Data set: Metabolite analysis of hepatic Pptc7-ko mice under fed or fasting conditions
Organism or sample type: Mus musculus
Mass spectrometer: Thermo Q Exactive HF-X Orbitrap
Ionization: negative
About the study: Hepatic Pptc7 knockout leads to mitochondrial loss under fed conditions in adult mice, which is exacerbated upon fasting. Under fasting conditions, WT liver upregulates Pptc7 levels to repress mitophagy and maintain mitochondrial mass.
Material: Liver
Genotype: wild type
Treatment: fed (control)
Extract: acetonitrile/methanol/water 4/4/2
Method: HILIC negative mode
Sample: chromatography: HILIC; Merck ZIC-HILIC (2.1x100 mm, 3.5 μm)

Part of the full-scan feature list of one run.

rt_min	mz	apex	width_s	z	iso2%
15.24	173.1068	6.0e5	3	-	-
15.26	101.0233	1.9e6	4	-	-
15.27	133.0133	1.5e6	18	-	-
15.29	154.9652	7.1e5	19	-	-
15.32	134.0463	5.0e5	78	-	-
15.34	101.0234	2.0e6	5	-	-
15.34	88.0393	1.8e6	11	-	-
15.34	96.9686	1.3e6	13	-	-
15.36	173.0005	5.4e5	6	-	-
15.37	101.0234	2.1e6	9	-	-
15.37	84.9501	1.4e6	13	-	-
15.37	76.9689	9.5e5	14	-	-
15.39	154.8758	1.6e6	2	-	-
15.39	172.8097	1.4e6	2	-	-
15.39	209.9336	1.1e6	461	-	-
15.39	155.1243	8.8e5	4	-	-
15.39	140.9075	8.2e5	2	-	-
15.39	232.6941	7.8e5	3	-	-
15.39	173.1029	7.4e5	8	-	-
15.40	155.9460	1.5e6	462	-	-
15.43	74.0237	8.0e5	160	-	-
15.43	414.8745	5.1e5	26	-	-
15.43	211.9306	4.9e5	397	-	-
15.44	136.9902	2.2e6	8	-	-
15.44	119.9460	4.8e5	120	-	-
15.46	133.0132	1.1e6	3	-	-
15.49	88.0393	1.8e6	29	-	-
15.50	140.9852	1.1e6	6	-	-
15.53	133.0133	1.3e6	22	-	-
15.53	116.0244	1.2e6	222	-	-
15.53	91.0291	1.1e6	47	-	-
15.54	88.0393	1.7e6	2	-	-
15.54	136.9348	5.7e5	9	-	-
15.55	352.8571	1.8e6	331	-	-
15.55	84.9501	1.4e6	20	-	-
15.55	396.8645	6.3e5	301	-	-
15.55	474.8406	6.1e5	239	-	-
15.56	140.9853	1.1e6	4	-	-
15.57	413.8241	1.2e6	186	-	-
15.59	101.0234	2.0e6	13	-	-
